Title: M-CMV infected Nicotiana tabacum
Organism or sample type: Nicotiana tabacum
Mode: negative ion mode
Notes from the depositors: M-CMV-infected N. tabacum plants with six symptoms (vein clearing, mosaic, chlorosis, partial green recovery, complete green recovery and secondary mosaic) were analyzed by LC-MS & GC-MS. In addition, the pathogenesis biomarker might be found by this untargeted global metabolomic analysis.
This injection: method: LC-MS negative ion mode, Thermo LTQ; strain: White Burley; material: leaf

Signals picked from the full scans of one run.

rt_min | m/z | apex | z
5.04 | 337.2 | 1.5e4 | 1
5.04 | 428.9 | 6.2e3 | 1
5.05 | 277.2 | 9.8e3 | -
5.07 | 424.4 | 4.7e3 | 1
5.08 | 447.3 | 3.0e4 | 1
5.08 | 380.5 | 7.6e3 | -
5.10 | 309.3 | 8.2e3 | -
5.10 | 437.3 | 7.9e3 | 1
5.10 | 365.3 | 5.3e3 | 1
5.11 | 194.1 | 5.9e3 | 1
5.11 | 321.3 | 5.2e3 | -
5.12 | 291.4 | 9.5e4 | 1
5.13 | 293.3 | 2.4e5 | 1
5.14 | 277.3 | 1.7e4 | 1
5.14 | 313.4 | 5.0e3 | -
5.16 | 607.1 | 2.7e4 | 1
5.16 | 249.2 | 4.6e3 | -
5.17 | 315.4 | 1.1e4 | 1
5.18 | 381.3 | 2.1e4 | 1
5.20 | 263.3 | 1.1e4 | -
5.20 | 317.3 | 5.9e3 | -
5.20 | 295.4 | 1.3e5 | 1
5.20 | 293.3 | 7.1e4 | 1
5.20 | 321.2 | 3.7e4 | 1
5.20 | 635.2 | 8.1e3 | 1
5.20 | 264.4 | 4.6e3 | -
5.21 | 457.1 | 1.6e4 | -
5.21 | 412.9 | 1.3e4 | -
5.21 | 859.4 | 6.0e3 | -
5.22 | 633.1 | 6.6e3 | 1
5.22 | 579.3 | 6.2e3 | -
5.22 | 649.2 | 5.7e3 | 1
5.23 | 319.2 | 1.2e4 | 1
5.23 | 596.4 | 1.2e4 | 1
5.24 | 222.4 | 7.7e3 | -
5.24 | 593.2 | 6.9e3 | -
5.24 | 92.2 | 6.6e3 | -
5.24 | 318.6 | 5.3e3 | -
5.24 | 621.2 | 1.1e5 | 1
5.24 | 199.2 | 6.2e4 | 1
5.27 | 296.6 | 9.0e3 | -
5.27 | 355.3 | 5.0e3 | -
5.28 | 277.3 | 5.3e4 | 1
5.28 | 385.2 | 2.1e4 | 1
5.29 | 593.0 | 1.5e4 | 1
5.29 | 579.1 | 1.0e4 | 1
5.29 | 307.4 | 7.6e3 | 1
5.29 | 249.3 | 5.8e3 | -
5.29 | 265.3 | 1.3e5 | 1
5.29 | 297.3 | 7.5e4 | 1
5.29 | 299.4 | 3.5e4 | 1
5.29 | 359.1 | 1.6e4 | 1
5.29 | 663.1 | 1.1e4 | 1
5.29 | 328.1 | 4.6e3 | -
5.30 | 932.9 | 4.7e3 | 1
5.31 | 634.6 | 3.7e4 | -
5.31 | 321.3 | 2.5e4 | 1
5.31 | 355.1 | 1.1e4 | -
5.31 | 123.1 | 9.1e3 | -
5.31 | 149.2 | 9.1e3 | -
5.32 | 635.2 | 1.8e5 | 1
5.32 | 238.5 | 1.2e4 | -
5.32 | 551.2 | 1.1e4 | 1
5.32 | 352.5 | 5.1e3 | -
5.32 | 243.2 | 4.8e3 | -
5.32 | 398.5 | 4.6e3 | -
5.32 | 213.2 | 1.9e6 | 1
5.32 | 259.0 | 7.9e3 | -
5.32 | 291.4 | 5.1e3 | 1
5.32 | 428.3 | 5.0e3 | 1
5.34 | 299.3 | 2.3e4 | 1
5.34 | 845.7 | 9.3e3 | -
5.35 | 593.3 | 2.2e4 | 1
5.36 | 311.3 | 1.6e5 | 1
5.36 | 372.9 | 3.7e4 | 1
5.36 | 677.1 | 1.5e4 | 1
5.36 | 309.3 | 1.4e4 | -
5.36 | 577.5 | 1.2e4 | 1
5.36 | 396.5 | 5.3e3 | -
5.37 | 395.2 | 9.3e3 | 1
5.37 | 375.3 | 5.4e3 | -
5.37 | 657.5 | 1.3e4 | 1
5.37 | 321.2 | 8.3e3 | -
5.37 | 235.3 | 5.8e3 | 1
5.37 | 481.4 | 5.5e3 | -
5.38 | 860.1 | 7.6e4 | -
5.38 | 431.4 | 1.4e4 | 1
5.38 | 421.3 | 5.3e3 | -
5.38 | 869.8 | 4.9e3 | 1
5.38 | 239.4 | 4.7e3 | -
5.39 | 254.4 | 3.5e6 | 1
5.39 | 253.5 | 8.0e5 | -
5.39 | 252.5 | 1.1e5 | -
5.39 | 509.4 | 9.2e4 | 1
5.39 | 508.4 | 5.1e4 | -
5.39 | 505.4 | 2.5e4 | 1
5.39 | 251.5 | 1.9e4 | -
5.39 | 300.3 | 1.6e4 | -
5.39 | 507.5 | 1.1e4 | -
5.39 | 586.4 | 6.8e3 | -
5.39 | 352.3 | 6.3e3 | -
5.39 | 700.6 | 6.1e3 | -
5.39 | 816.5 | 5.1e3 | -
5.39 | 699.6 | 4.9e3 | -
5.39 | 846.3 | 4.3e4 | 1
5.39 | 913.4 | 3.5e4 | 1
5.40 | 227.3 | 1.1e5 | 1
5.40 | 653.6 | 9.5e3 | -
5.40 | 834.5 | 5.3e3 | -
5.40 | 655.6 | 4.9e3 | -
5.41 | 277.3 | 1.1e5 | 1
5.41 | 635.1 | 1.1e4 | 1
5.41 | 397.4 | 7.2e3 | -
5.41 | 747.6 | 8.6e3 | -
5.41 | 669.6 | 6.6e3 | -
5.41 | 520.5 | 5.9e3 | -
5.42 | 325.3 | 2.1e5 | 1
5.42 | 386.9 | 3.5e4 | 1
5.42 | 861.2 | 3.0e4 | 1
5.42 | 883.6 | 1.5e4 | -
5.42 | 221.2 | 9.1e3 | -
5.42 | 656.8 | 8.9e3 | -
5.42 | 328.7 | 6.0e3 | -
5.42 | 409.1 | 5.6e3 | -
5.43 | 93.0 | 2.8e4 | -
5.43 | 293.3 | 2.1e4 | 1
5.43 | 476.5 | 9.6e3 | -
5.44 | 379.4 | 1.4e4 | 1
5.44 | 912.8 | 5.9e3 | -
5.44 | 301.3 | 1.1e4 | 1
5.44 | 244.3 | 7.4e3 | 1
5.45 | 595.4 | 1.1e4 | 1
5.45 | 745.6 | 9.3e3 | 1
5.46 | 271.4 | 5.2e4 | 1
5.46 | 433.4 | 2.5e4 | 1
5.46 | 269.4 | 1.5e4 | -
5.46 | 653.5 | 1.4e4 | 1
5.46 | 270.5 | 1.4e4 | -
5.46 | 858.7 | 6.6e3 | -
5.46 | 485.3 | 6.0e3 | -
5.46 | 455.2 | 5.9e3 | 1
5.47 | 507.4 | 1.5e4 | 1
5.47 | 157.2 | 1.1e4 | -
5.47 | 777.4 | 7.5e3 | -
5.47 | 297.4 | 7.3e3 | -
5.47 | 262.3 | 5.5e3 | 1
5.47 | 481.4 | 1.1e5 | 1
5.47 | 241.3 | 3.7e4 | -
5.47 | 242.3 | 1.8e4 | 1
5.48 | 841.7 | 1.2e4 | 1
5.48 | 817.6 | 4.6e3 | -
5.49 | 279.4 | 1.2e5 | 1
5.49 | 339.3 | 9.1e4 | 1
5.49 | 775.3 | 4.4e4 | 1
5.49 | 401.0 | 1.4e4 | 1
5.49 | 834.5 | 6.9e3 | -
5.49 | 394.5 | 4.6e3 | -
5.50 | 555.5 | 2.3e4 | 1
5.50 | 751.4 | 1.7e4 | -
5.50 | 836.3 | 6.4e3 | -
5.50 | 387.1 | 6.4e3 | -
5.50 | 342.7 | 4.9e3 | -
5.50 | 774.7 | 1.5e4 | -
5.50 | 291.4 | 6.1e3 | 1
5.50 | 337.5 | 5.3e3 | -
5.51 | 676.4 | 7.0e3 | -
5.51 | 951.5 | 6.7e3 | 1
5.51 | 709.6 | 4.7e3 | -
5.52 | 571.4 | 4.4e4 | 1
5.52 | 205.3 | 2.7e4 | 1
5.52 | 184.1 | 1.7e4 | -
5.52 | 397.0 | 6.5e3 | -
5.52 | 267.4 | 5.7e3 | -
5.53 | 831.6 | 5.2e4 | 1
5.53 | 738.6 | 7.0e3 | 1
5.53 | 305.2 | 1.1e5 | 1
5.53 | 483.4 | 7.3e4 | 1
5.53 | 409.4 | 2.3e4 | 1
5.53 | 489.4 | 1.3e4 | 1
5.53 | 748.6 | 1.2e4 | -
5.53 | 845.6 | 1.1e4 | -
5.53 | 381.4 | 6.3e3 | 1
5.53 | 461.5 | 6.0e3 | 1
5.54 | 286.6 | 1.7e5 | 1
5.54 | 285.5 | 4.0e4 | -
5.54 | 284.6 | 1.2e4 | -
5.55 | 712.6 | 7.6e4 | 1
5.55 | 750.6 | 8.2e3 | -
5.55 | 707.5 | 8.0e3 | -
5.55 | 752.4 | 7.8e3 | 1
5.55 | 367.5 | 5.5e3 | -
5.55 | 675.4 | 3.5e4 | 1
5.55 | 534.8 | 3.1e4 | 1
5.55 | 859.3 | 2.3e4 | -
5.55 | 396.5 | 1.9e4 | -
5.55 | 106.9 | 4.8e3 | -
5.56 | 255.3 | 1.9e6 | 1
5.56 | 473.4 | 5.5e5 | 1
5.56 | 535.1 | 5.8e4 | 1
5.56 | 511.1 | 5.7e4 | -
